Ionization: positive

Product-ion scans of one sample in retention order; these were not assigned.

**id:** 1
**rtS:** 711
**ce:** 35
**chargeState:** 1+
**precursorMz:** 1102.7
m/z: 339.2 i: 9.9 / m/z: 485.4 i: 26.4 / m/z: 486.3 i: 18.9 / m/z: 607.2 i: 10.5
m/z: 647.3 i: 23.3 / m/z: 648.4 i: 31.0 / m/z: 665.2 i: 80.2 / m/z: 666.3 i: 100.0
m/z: 892.5 i: 11.0 / m/z: 971.4 i: 10.2 / m/z: 1043.8 i: 10.1 / m/z: 1044.5 i: 19.6
m/z: 1083.4 i: 8.3 / m/z: 1084.7 i: 53.7

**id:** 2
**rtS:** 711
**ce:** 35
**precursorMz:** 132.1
m/z: 86.1 i: 100.0

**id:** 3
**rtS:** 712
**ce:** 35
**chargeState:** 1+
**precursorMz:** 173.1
m/z: 117.2 i: 2.0 / m/z: 127.1 i: 2.8 / m/z: 130.5 i: 3.3 / m/z: 131.4 i: 5.4
m/z: 132.1 i: 46.7 / m/z: 142.9 i: 2.3 / m/z: 145.2 i: 9.1 / m/z: 149.8 i: 2.5
m/z: 155.2 i: 19.5 / m/z: 156.1 i: 100.0

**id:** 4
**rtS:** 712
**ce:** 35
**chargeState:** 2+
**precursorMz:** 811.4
m/z: 665.9 i: 5.8 / m/z: 666.7 i: 8.8 / m/z: 680.1 i: 53.4 / m/z: 681.0 i: 9.2
m/z: 723.1 i: 9.5 / m/z: 736.6 i: 100.0 / m/z: 737.5 i: 21.1 / m/z: 787.8 i: 9.3
m/z: 788.6 i: 13.7 / m/z: 793.3 i: 5.8 / m/z: 1066.5 i: 5.4 / m/z: 1164.6 i: 14.7
m/z: 1165.6 i: 11.4 / m/z: 1221.6 i: 6.2

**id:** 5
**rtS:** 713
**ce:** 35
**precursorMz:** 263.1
m/z: 86.2 i: 8.2 / m/z: 132.1 i: 100.0

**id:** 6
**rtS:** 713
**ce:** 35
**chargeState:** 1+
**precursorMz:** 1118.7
m/z: 834.6 i: 100.0

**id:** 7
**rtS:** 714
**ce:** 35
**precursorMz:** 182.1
m/z: 136.1 i: 25.3 / m/z: 165.1 i: 100.0

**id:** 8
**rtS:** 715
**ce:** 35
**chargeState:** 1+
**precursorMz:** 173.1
m/z: 59.2 i: 2.2 / m/z: 117.0 i: 3.3 / m/z: 127.1 i: 5.6 / m/z: 131.1 i: 6.3
m/z: 132.1 i: 58.4 / m/z: 143.0 i: 2.4 / m/z: 145.2 i: 16.6 / m/z: 150.0 i: 2.5
m/z: 155.3 i: 26.6 / m/z: 156.1 i: 100.0

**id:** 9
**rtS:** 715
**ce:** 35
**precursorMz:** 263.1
m/z: 86.2 i: 8.8 / m/z: 132.1 i: 100.0

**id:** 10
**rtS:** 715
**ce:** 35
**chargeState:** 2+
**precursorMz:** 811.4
m/z: 666.1 i: 11.7 / m/z: 680.2 i: 46.5 / m/z: 681.0 i: 10.6 / m/z: 722.8 i: 13.5
m/z: 736.7 i: 100.0 / m/z: 737.5 i: 24.4 / m/z: 788.2 i: 17.2 / m/z: 793.8 i: 9.4
m/z: 1065.5 i: 6.4 / m/z: 1066.5 i: 5.6 / m/z: 1164.5 i: 13.3 / m/z: 1165.6 i: 16.8
m/z: 1221.5 i: 5.7 / m/z: 1222.6 i: 7.2

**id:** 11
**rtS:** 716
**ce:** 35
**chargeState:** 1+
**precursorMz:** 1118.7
m/z: 486.4 i: 49.3 / m/z: 666.5 i: 24.2 / m/z: 667.5 i: 100.0 / m/z: 1002.1 i: 76.4

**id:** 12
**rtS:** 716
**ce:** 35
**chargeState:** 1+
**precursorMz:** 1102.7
m/z: 339.1 i: 9.4 / m/z: 485.4 i: 24.7 / m/z: 486.4 i: 25.3 / m/z: 607.3 i: 11.4
m/z: 647.3 i: 23.1 / m/z: 648.4 i: 28.2 / m/z: 665.3 i: 94.9 / m/z: 666.3 i: 100.0
m/z: 892.5 i: 16.7 / m/z: 893.3 i: 8.0 / m/z: 1043.7 i: 8.9 / m/z: 1044.6 i: 27.5
m/z: 1083.7 i: 11.0 / m/z: 1084.6 i: 48.6
